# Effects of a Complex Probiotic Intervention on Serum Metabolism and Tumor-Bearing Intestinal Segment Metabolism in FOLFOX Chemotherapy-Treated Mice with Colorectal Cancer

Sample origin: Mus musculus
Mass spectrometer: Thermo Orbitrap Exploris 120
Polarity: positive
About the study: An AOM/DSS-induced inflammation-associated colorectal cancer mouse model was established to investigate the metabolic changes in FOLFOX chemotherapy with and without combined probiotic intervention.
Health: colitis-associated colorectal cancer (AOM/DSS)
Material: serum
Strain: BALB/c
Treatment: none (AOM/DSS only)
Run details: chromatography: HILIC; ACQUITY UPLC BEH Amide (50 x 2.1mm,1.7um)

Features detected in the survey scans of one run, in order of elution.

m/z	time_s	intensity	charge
199.999	187	1.3e5	-
100.076	187	1.2e5	-
168.077	187	1.0e5	-
95.060	187	9.8e4	-
119.118	187	9.2e4	-
117.102	187	6.6e4	-
280.162	187	5.3e4	-
175.985	187	4.9e4	-
399.765	187	4.9e4	-
197.140	188	1.4e5	-
380.256	188	1.3e5	-
445.184	188	8.5e4	-
266.152	188	8.0e4	-
180.102	188	7.5e4	-
144.113	188	6.9e4	-
133.032	188	5.0e4	-
169.060	188	4.9e4	-
184.045	188	4.9e4	-
111.055	189	1.2e6	1
228.159	189	1.9e5	-
89.071	189	1.8e5	-
190.098	189	1.5e5	-
188.128	189	1.2e5	-
110.071	189	1.2e5	-
200.997	189	1.0e5	-
229.037	189	9.7e4	-
129.066	189	8.6e4	-
148.097	189	8.2e4	-
116.986	189	7.9e4	-
158.972	189	7.4e4	-
156.077	189	7.2e4	-
171.113	189	6.3e4	-
202.180	189	6.3e4	-
139.123	189	5.6e4	-
228.098	189	5.5e4	-
180.087	189	5.4e4	-
100.039	189	5.3e4	-
157.975	189	4.9e4	-
162.113	189	2.2e6	-
127.098	189	5.3e5	1
101.071	189	4.6e5	-
245.150	189	4.3e5	-
97.076	189	3.1e5	-
131.118	189	2.5e5	-
112.087	189	2.4e5	-
99.092	189	2.3e5	-
262.165	189	2.2e5	-
202.119	189	2.1e5	-
142.086	189	1.7e5	-
161.092	189	1.4e5	-
225.207	189	1.1e5	-
188.176	189	1.1e5	-
125.071	189	9.1e4	-
179.118	189	9.0e4	-
167.048	189	9.0e4	-
84.044	189	8.4e4	-
135.121	189	7.5e4	-
279.093	189	7.4e4	-
233.915	189	6.7e4	-
185.092	189	6.5e4	-
158.165	189	6.4e4	-
166.051	189	6.3e4	-
100.112	189	6.1e4	-
113.107	189	6.0e4	-
152.022	189	5.9e4	-
158.154	189	5.7e4	-
227.139	189	5.3e4	-
113.071	189	5.2e4	-
215.139	189	4.9e4	-
163.050	189	4.9e4	-
182.032	189	4.7e4	-
133.061	190	2.6e6	-
115.050	190	2.6e6	-
90.055	190	1.0e6	-
130.097	190	1.0e6	1
74.096	190	8.4e5	1
83.060	190	6.8e5	1
144.982	190	4.2e5	-
274.274	190	3.3e5	1
84.081	190	2.5e5	-
155.043	190	2.2e5	-
146.980	190	2.0e5	-
114.055	190	1.9e5	-
173.071	190	1.7e5	-
147.113	190	1.5e5	-
75.055	190	1.4e5	-
108.056	190	1.3e5	-
189.160	190	1.3e5	-
126.055	190	1.2e5	-
140.118	190	1.1e5	-
89.035	190	1.1e5	-
85.076	190	1.1e5	-
281.090	190	1.1e5	-
175.071	190	1.0e5	-
106.086	190	9.9e4	-
87.055	190	9.9e4	-
152.071	190	9.3e4	-
144.066	190	8.9e4	-
165.066	190	8.8e4	-
216.134	190	8.6e4	-
199.180	190	8.6e4	-
99.055	190	8.6e4	-
139.061	190	8.4e4	-
203.150	190	8.3e4	-
128.082	190	7.9e4	-
136.062	190	7.2e4	-
125.107	190	7.0e4	-
97.040	190	6.9e4	-
308.197	190	6.7e4	-
290.269	190	6.2e4	-
172.097	190	6.1e4	-
171.076	190	5.9e4	-
137.107	190	5.9e4	-
172.133	190	4.8e4	-
170.129	190	4.8e4	-
154.061	190	4.7e4	-
159.076	190	4.7e4	-
72.044	190	4.5e4	-
204.134	191	1.5e6	1
86.060	191	3.7e5	-
147.076	191	2.9e5	-
175.119	191	2.3e5	-
246.134	191	1.8e5	-
176.128	191	1.7e5	-
185.032	191	1.6e5	-
157.097	191	1.6e5	-
153.088	191	1.2e5	-
116.082	191	1.1e5	-
81.045	191	1.0e5	-
160.097	191	9.8e4	-
122.081	191	8.0e4	-
228.196	191	7.3e4	-
213.087	191	7.2e4	-
232.118	191	7.0e4	-
124.039	191	6.1e4	-
235.913	191	6.0e4	-
195.123	191	5.6e4	-
294.155	191	5.5e4	-
132.066	191	5.3e4	-
506.278	191	4.6e4	-
276.196	191	4.5e4	-
218.139	192	7.1e5	-
127.050	192	5.5e5	-
214.144	192	8.6e4	-
190.107	193	1.4e6	-
114.032	193	2.8e5	-
526.431	193	6.7e4	-
482.405	193	6.4e4	-
496.421	193	5.8e4	-
611.185	193	4.9e4	-
372.238	193	4.9e4	-
432.280	193	4.5e4	-
158.188	194	2.8e5	-
123.088	194	2.2e5	-
152.142	194	1.9e5	-
77.073	194	1.7e5	-
181.037	194	8.7e4	-
179.024	194	6.8e4	-
614.484	194	6.4e4	-
344.228	194	5.7e4	-
584.473	194	5.6e4	-
133.079	194	5.4e4	-
167.244	194	4.6e5	-
83.120	194	3.2e5	-
188.082	194	8.9e4	-
540.447	194	7.3e4	-
570.458	194	6.9e4	1
685.204	194	6.5e4	-
388.254	194	5.7e4	-
174.128	194	5.7e4	-
658.510	194	5.4e4	-
686.202	194	4.8e4	-
117.066	195	1.2e6	1
166.086	195	9.0e5	-
196.097	195	3.6e5	-
146.081	195	2.9e5	-
102.055	195	6.8e4	-
191.081	195	6.0e4	-
283.175	195	5.5e4	-
107.114	197	1.6e6	-
98.058	197	1.1e6	-
262.981	197	6.2e5	-
914.903	197	1.8e6	-
284.972	197	1.2e6	-
1043.469	198	2.5e6	-
662.975	198	2.1e6	-
1125.974	198	9.8e5	-
554.999	198	8.9e5	-
299.009	198	7.7e5	-
271.973	198	6.2e5	-
135.003	198	5.7e5	-
516.986	199	2.8e6	-
744.978	199	2.4e6	-
1171.537	199	2.1e6	2
1154.494	199	2.0e6	-
500.991	199	1.2e6	-
906.973	199	1.1e6	-
664.998	199	1.1e6	-
95.000	199	1.0e6	-
582.994	199	8.9e5	-
72.277	199	6.0e5	-
1166.973	199	5.5e5	-
1183.013	199	2.4e6	1
111.892	199	2.2e6	-
96.332	199	2.1e6	-
75.558	199	1.9e6	-
72.222	199	1.7e6	-
76.777	199	1.7e6	-
84.669	199	1.7e6	-
597.511	199	1.7e6	-
81.333	199	1.5e6	-
1183.516	199	1.5e6	-
105.443	199	1.3e6	-
254.983	199	1.2e6	-
584.982	199	1.2e6	-
85.889	199	1.1e6	-
625.984	199	1.1e6	-
498.968	199	1.1e6	-
90.445	199	1.1e6	-
93.781	199	1.1e6	-
89.114	199	1.1e6	-
80.002	199	9.8e5	-
121.004	199	9.4e5	-
747.001	199	9.2e5	-
666.986	199	9.2e5	-
543.981	199	8.4e5	-
830.994	199	7.6e5	-
1069.679	199	7.1e5	-
99.556	199	6.8e5	-
829.003	199	6.6e5	-
530.981	199	6.3e5	-
448.978	199	6.3e5	-
1132.331	199	6.3e5	-
81.389	199	6.0e5	-
87.332	199	5.6e5	-
146.019	199	5.5e5	-
78.220	199	5.3e5	-
301.141	199	4.7e5	-
748.989	200	9.3e5	-
486.488	200	8.4e5	-
418.988	200	8.3e5	-
91.776	200	6.6e5	-
1002.467	201	2.2e6	-
1165.973	201	2.2e6	2
1084.471	201	1.8e6	1
1125.473	201	1.7e6	-
824.970	201	1.3e6	-
1084.970	201	1.0e6	-
73.553	201	8.0e5	-
745.479	201	7.7e5	-
1159.668	201	6.3e5	-
850.442	201	2.2e6	-
1025.927	201	2.2e6	-
973.447	201	1.7e6	2
1107.929	201	1.7e6	-
1177.953	201	1.6e6	-
944.425	201	1.4e6	-
985.428	201	1.3e6	-
1137.955	201	7.8e5	-
592.452	202	2.8e6	-
144.985	202	2.8e6	-
768.439	202	2.7e6	-
1078.910	202	2.7e6	-
943.924	202	2.7e6	-
633.454	202	2.6e6	2
727.437	202	2.6e6	2
996.906	202	2.5e6	-
686.436	202	2.5e6	-
510.449	202	2.5e6	2
955.904	202	2.4e6	-
809.440	202	2.0e6	-
645.434	202	2.0e6	-
1066.928	202	1.9e6	-
780.419	202	1.9e6	-
862.422	202	1.8e6	-
1160.913	202	1.7e6	-
1037.908	202	1.6e6	-
974.923	202	1.6e6	-
903.424	202	1.6e6	-
604.433	202	1.4e6	-
821.420	202	1.4e6	-
952.941	202	1.4e6	-
657.415	202	1.3e6	-
868.960	202	1.2e6	-
892.918	202	1.1e6	-
71.660	202	1.1e6	-
80.771	202	9.5e5	-
522.430	202	9.4e5	-
1108.431	202	7.4e5	-
469.448	202	7.3e5	-
1056.931	202	5.6e5	-
709.895	203	2.8e6	-
646.911	203	2.7e6	-
684.925	203	2.4e6	-
545.889	203	2.2e6	-
885.882	203	2.1e6	-
721.876	203	1.9e6	-
844.880	203	1.9e6	-
739.418	203	1.9e6	-
762.877	203	1.7e6	-
680.874	203	1.7e6	-
458.945	203	1.6e6	-
856.860	203	1.5e6	-
926.883	203	1.5e6	-
563.431	203	1.4e6	-
815.860	203	1.3e6	1
1020.868	203	1.3e6	-
812.896	203	1.3e6	-
733.855	203	1.3e6	-
766.929	203	1.3e6	-
564.909	203	1.2e6	-
897.862	203	1.2e6	-
481.428	203	1.2e6	-
616.413	203	1.1e6	-
870.938	203	1.1e6	-
788.933	203	1.1e6	-
938.863	203	1.1e6	-
698.416	203	1.1e6	-
786.839	203	1.1e6	-
376.942	203	9.9e5	-
751.398	203	9.8e5	2
706.931	203	9.7e5	-
834.877	203	9.5e5	-
976.903	203	9.1e5	-
459.921	203	8.6e5	-
894.899	203	8.1e5	-
518.965	203	7.9e5	-
534.411	203	7.7e5	-
575.412	203	7.2e5	-
872.919	203	6.8e5	-
493.409	203	6.7e5	-
426.987	203	4.0e5	-
692.855	203	2.2e6	-
462.031	203	2.0e6	-
598.871	203	1.9e6	-
774.858	203	1.7e6	-
651.853	203	1.6e6	-
403.988	203	1.5e6	-
463.886	203	1.5e6	-
639.873	203	1.5e6	-
730.893	203	1.4e6	-
557.870	203	1.3e6	-
216.022	203	1.2e6	-
475.867	203	1.1e6	-
624.929	203	1.1e6	-
451.906	203	1.0e6	-
663.834	203	1.0e6	-
648.890	203	1.0e6	-
516.868	203	1.0e6	-
734.849	203	9.9e5	-
569.850	203	9.5e5	-
880.822	203	7.1e5	-
482.906	203	7.1e5	-
916.880	203	6.9e5	-
790.886	203	6.7e5	-
708.882	203	6.6e5	-
542.927	203	6.2e5	-
344.984	203	5.8e5	-
814.877	203	5.5e5	-
611.842	203	5.2e5	-
546.882	203	4.1e5	-
321.986	204	2.0e6	-
610.852	204	1.8e6	-
422.050	204	1.5e6	-
210.956	204	1.3e6	-
626.883	204	1.1e6	-
652.846	204	9.5e5	-
256.014	204	8.3e5	-
361.978	204	7.9e5	-
670.872	204	7.8e5	-
487.847	204	7.5e5	-
279.975	204	6.8e5	-
623.823	204	6.1e5	-
345.947	204	5.3e5	-
628.888	204	4.3e5	-
612.832	204	4.2e5	-
687.798	204	3.8e5	-
754.854	204	3.7e5	-
364.008	204	1.8e6	-
216.033	204	1.7e6	-
321.997	204	1.4e6	-
528.849	204	1.4e6	-
544.881	204	1.3e6	-
282.005	204	1.3e6	-
387.969	204	1.3e6	-
400.903	204	9.9e5	-
298.036	204	9.7e5	-
541.819	204	8.3e5	-
954.686	204	6.9e5	-
588.870	204	6.5e5	-
566.888	204	4.8e5	-
716.818	204	4.8e5	-
493.933	204	4.7e5	-
932.703	204	4.6e5	-
467.943	204	4.5e5	-
908.742	204	4.1e5	-
583.810	204	3.7e5	-
605.792	204	3.6e5	-
672.852	204	3.5e5	-
594.801	204	2.8e5	-
